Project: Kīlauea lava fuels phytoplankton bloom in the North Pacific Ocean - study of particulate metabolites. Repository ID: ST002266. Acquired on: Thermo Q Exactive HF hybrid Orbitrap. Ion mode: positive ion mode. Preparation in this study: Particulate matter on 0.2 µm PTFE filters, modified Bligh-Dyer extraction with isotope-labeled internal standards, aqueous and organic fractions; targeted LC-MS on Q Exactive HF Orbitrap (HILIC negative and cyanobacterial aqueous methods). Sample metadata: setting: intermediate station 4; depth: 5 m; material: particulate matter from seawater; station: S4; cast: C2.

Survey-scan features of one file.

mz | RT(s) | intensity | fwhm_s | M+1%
329.134 | 49 | 4.9e6 | 3 | 15
95.050 | 49 | 1.4e6 | 6 | -
169.072 | 49 | 1.2e6 | 5 | -
142.939 | 50 | 2.2e6 | 14 | -
124.041 | 50 | 1.9e6 | 10 | -
95.050 | 50 | 1.4e6 | 1 | -
212.139 | 50 | 3.3e6 | 2 | 10
170.118 | 50 | 2.7e6 | 3 | 9
168.096 | 51 | 1.0e6 | 2 | -
268.079 | 52 | 1.8e6 | 3 | 10
246.097 | 52 | 7.2e6 | 2 | 10
153.074 | 52 | 2.1e7 | 2 | 6
171.084 | 52 | 1.8e7 | 2 | 6
160.133 | 52 | 5.3e6 | 3 | 8
112.051 | 52 | 1.8e6 | 2 | -
154.077 | 52 | 1.6e6 | 2 | -
172.088 | 52 | 1.5e6 | 2 | -
193.089 | 53 | 5.4e7 | 2 | 9
131.070 | 53 | 1.2e7 | 2 | 6
204.123 | 53 | 7.3e6 | 2 | 10
190.144 | 53 | 2.4e6 | 2 | 10
303.155 | 53 | 2.0e6 | 3 | 13
307.083 | 53 | 1.8e6 | 2 | 23
166.086 | 53 | 6.8e6 | 2 | 9
133.099 | 53 | 4.3e6 | 2 | 7
95.050 | 53 | 1.9e6 | 4 | -
97.077 | 53 | 1.4e6 | 2 | -
132.102 | 53 | 9.3e6 | 2 | 6
347.145 | 53 | 8.5e6 | 1 | 13
271.129 | 53 | 4.9e6 | 2 | 11
124.040 | 53 | 3.8e6 | 1 | 6
189.076 | 53 | 1.8e6 | 1 | -
158.118 | 53 | 1.6e6 | 2 | 8
130.050 | 53 | 1.1e6 | 2 | -
101.108 | 53 | 9.6e5 | 2 | -
329.134 | 54 | 2.2e7 | 2 | 15
259.129 | 54 | 1.3e7 | 2 | 12
245.099 | 54 | 5.4e6 | 2 | 22
139.050 | 54 | 2.4e6 | 1 | -
351.116 | 54 | 1.3e6 | 2 | 16
182.067 | 54 | 1.2e6 | 1 | -
204.079 | 54 | 9.6e5 | 1 | -
136.062 | 54 | 1.4e7 | 2 | 5
189.005 | 54 | 2.0e6 | 2 | -
214.065 | 54 | 1.4e6 | 2 | 8
167.023 | 54 | 1.9e6 | 2 | -
204.066 | 54 | 1.3e6 | 3 | 11
227.081 | 54 | 1.2e6 | 2 | 10
202.033 | 54 | 1.2e6 | 2 | -
186.055 | 54 | 9.7e5 | 2 | 13
232.060 | 54 | 9.5e5 | 2 | 10
152.057 | 55 | 7.3e7 | 2 | 5
173.078 | 55 | 1.6e7 | 2 | 6
174.039 | 55 | 1.0e7 | 2 | 5
151.097 | 55 | 1.9e6 | 2 | -
153.054 | 55 | 1.2e6 | 2 | -
196.021 | 55 | 9.4e5 | 2 | -
169.036 | 55 | 4.4e6 | 2 | 4
285.144 | 55 | 3.4e7 | 2 | 15
182.033 | 56 | 1.1e6 | 17 | -
123.055 | 56 | 3.0e6 | 2 | 6
180.102 | 58 | 9.3e6 | 2 | 11
182.081 | 58 | 4.8e6 | 2 | 10
136.076 | 58 | 1.5e6 | 2 | 7
165.055 | 58 | 1.1e6 | 2 | 7
180.052 | 59 | 2.6e6 | 3 | 6
357.166 | 59 | 9.9e6 | 3 | 18
218.139 | 60 | 1.8e6 | 2 | 11
124.042 | 60 | 1.3e6 | 2 | -
172.956 | 60 | 9.4e5 | 357 | -
260.113 | 61 | 1.9e7 | 2 | 12
121.040 | 61 | 3.6e6 | 2 | 6
139.050 | 61 | 2.1e6 | 2 | 7
282.095 | 61 | 9.4e5 | 2 | 12
268.104 | 62 | 5.7e6 | 2 | 10
136.062 | 62 | 1.4e6 | 2 | 5
217.105 | 64 | 1.3e7 | 2 | 8
195.123 | 64 | 2.6e6 | 2 | 8
137.046 | 64 | 1.1e7 | 2 | 5
168.052 | 64 | 6.1e6 | 2 | 5
157.084 | 64 | 1.3e6 | 4 | 7
124.041 | 64 | 1.2e6 | 8 | -
164.057 | 66 | 5.2e6 | 2 | 6
128.131 | 66 | 1.1e6 | 1 | 11
174.136 | 67 | 2.9e6 | 2 | 8
95.050 | 67 | 1.9e6 | 14 | -
128.131 | 67 | 1.7e6 | 2 | 7
166.086 | 68 | 5.7e6 | 3 | 9
120.081 | 68 | 4.7e6 | 3 | 8
223.094 | 69 | 1.1e6 | 12 | 11
285.144 | 70 | 1.2e7 | 3 | 14
157.084 | 73 | 5.4e6 | 3 | 7
135.102 | 73 | 1.8e6 | 3 | 6
137.046 | 74 | 9.3e5 | 3 | 5
95.050 | 74 | 2.2e6 | 7 | -
95.050 | 76 | 2.0e6 | 2 | -
194.118 | 77 | 1.9e6 | 4 | 12
261.131 | 79 | 3.0e6 | 3 | 10
239.149 | 79 | 2.6e6 | 3 | 10
100.076 | 79 | 1.7e6 | 6 | 5
199.988 | 92 | 1.2e6 | 154 | -
171.993 | 94 | 1.0e6 | 317 | -
144.982 | 95 | 1.1e6 | 43 | -
114.092 | 97 | 2.2e6 | 4 | 6
194.067 | 98 | 2.2e6 | 3 | 7
300.202 | 98 | 2.1e6 | 3 | 13
283.175 | 98 | 1.2e6 | 3 | 13
305.157 | 98 | 1.2e6 | 3 | 14
98.512 | 99 | 1.1e6 | 192 | -
158.961 | 100 | 1.9e6 | 183 | -
113.964 | 101 | 2.5e6 | 187 | -
182.985 | 106 | 1.3e6 | 443 | -
114.074 | 106 | 1.2e6 | 3 | 4
130.159 | 109 | 1.0e6 | 3 | 8
208.116 | 116 | 1.2e6 | 3 | 7
191.089 | 116 | 1.1e6 | 3 | 7
188.071 | 117 | 1.9e6 | 3 | 11
205.097 | 117 | 1.9e6 | 3 | 12
149.023 | 123 | 1.4e6 | 8 | 9
344.228 | 126 | 2.3e6 | 4 | 15
120.024 | 137 | 9.8e5 | 39 | -
148.106 | 142 | 3.1e7 | 3 | 1
165.132 | 142 | 5.3e6 | 3 | 4
149.109 | 142 | 3.3e6 | 3 | 1
147.100 | 142 | 2.4e6 | 2 | -
120.024 | 148 | 9.8e5 | 10 | -
120.024 | 150 | 9.7e5 | 1 | -
120.024 | 152 | 1.0e6 | 2 | -
95.050 | 154 | 3.1e6 | 122 | 6
118.065 | 154 | 2.7e6 | 112 | -
141.000 | 154 | 1.3e6 | 148 | -
214.089 | 155 | 4.0e7 | 151 | 11
158.027 | 155 | 2.0e6 | 149 | 6
178.134 | 156 | 1.9e6 | 6 | 10
120.024 | 160 | 1.0e6 | 7 | -
388.254 | 167 | 1.4e6 | 5 | 18
120.024 | 168 | 9.7e5 | 3 | -
120.024 | 172 | 1.0e6 | 6 | -
120.024 | 178 | 9.7e5 | 2 | -
120.024 | 183 | 1.0e6 | 6 | -
196.091 | 185 | 1.8e6 | 4 | 9
150.085 | 185 | 1.7e6 | 4 | 9
120.024 | 187 | 9.7e5 | 11 | -
120.024 | 196 | 9.9e5 | 2 | -
199.988 | 211 | 1.1e6 | 2 | -
199.988 | 215 | 1.1e6 | 5 | -
432.281 | 218 | 1.1e6 | 4 | 20
199.988 | 219 | 1.1e6 | 3 | -
199.988 | 229 | 1.2e6 | 2 | -
172.133 | 235 | 1.0e6 | 9 | 9
170.118 | 236 | 1.9e6 | 3 | 9
188.128 | 236 | 1.4e6 | 3 | 9
199.988 | 236 | 1.2e6 | 6 | -
199.988 | 238 | 1.2e6 | 4 | -
95.050 | 241 | 1.1e6 | 3 | -
95.050 | 244 | 1.0e6 | 3 | -
95.050 | 248 | 9.7e5 | 5 | -
476.307 | 249 | 9.5e5 | 3 | 21
95.050 | 254 | 1.1e6 | 8 | -
199.988 | 255 | 1.3e6 | 15 | -
383.153 | 255 | 3.8e6 | 2 | 14
199.988 | 256 | 1.3e6 | 4 | -
95.050 | 259 | 1.0e6 | 3 | -
199.988 | 261 | 1.3e6 | 4 | 6
95.050 | 262 | 9.6e5 | 1 | -
95.050 | 263 | 9.7e5 | 3 | -
199.988 | 286 | 1.3e6 | 34 | -
181.102 | 298 | 8.6e6 | 4 | 17
134.090 | 298 | 2.1e6 | 4 | 9
135.097 | 298 | 1.4e6 | 4 | 13
133.084 | 298 | 1.2e6 | 3 | -
151.055 | 298 | 1.1e6 | 3 | 14
171.568 | 298 | 1.1e6 | 3 | 12
180.096 | 298 | 1.0e6 | 3 | -
182.105 | 298 | 9.5e5 | 3 | 14
199.988 | 298 | 1.1e6 | 1 | -
188.062 | 311 | 2.4e6 | 19 | 16
95.050 | 312 | 1.3e6 | 4 | 6
118.065 | 312 | 5.4e6 | 23 | 8
95.050 | 314 | 1.0e6 | 4 | -
199.988 | 315 | 1.3e6 | 83 | -
95.050 | 318 | 9.6e5 | 3 | -
143.040 | 319 | 2.0e6 | 446 | -
442.259 | 357 | 1.2e6 | 3 | 27
199.988 | 388 | 1.0e6 | 16 | -
200.147 | 390 | 1.4e6 | 62 | -
97.992 | 401 | 3.9e6 | 634 | -
199.988 | 402 | 9.9e5 | 33 | -
118.065 | 411 | 3.5e6 | 64 | -
145.035 | 412 | 2.7e6 | 509 | -
154.990 | 419 | 4.6e6 | 535 | -
167.013 | 424 | 8.6e6 | 592 | -
123.040 | 436 | 1.4e6 | 110 | -
164.067 | 436 | 1.3e6 | 329 | 14
94.046 | 440 | 1.7e6 | 530 | -
246.243 | 460 | 2.4e6 | 21 | -
118.065 | 472 | 2.8e6 | 6 | -
255.159 | 476 | 1.6e6 | 3 | 15
226.180 | 478 | 4.2e6 | 3 | 13
244.191 | 478 | 3.4e6 | 3 | 13
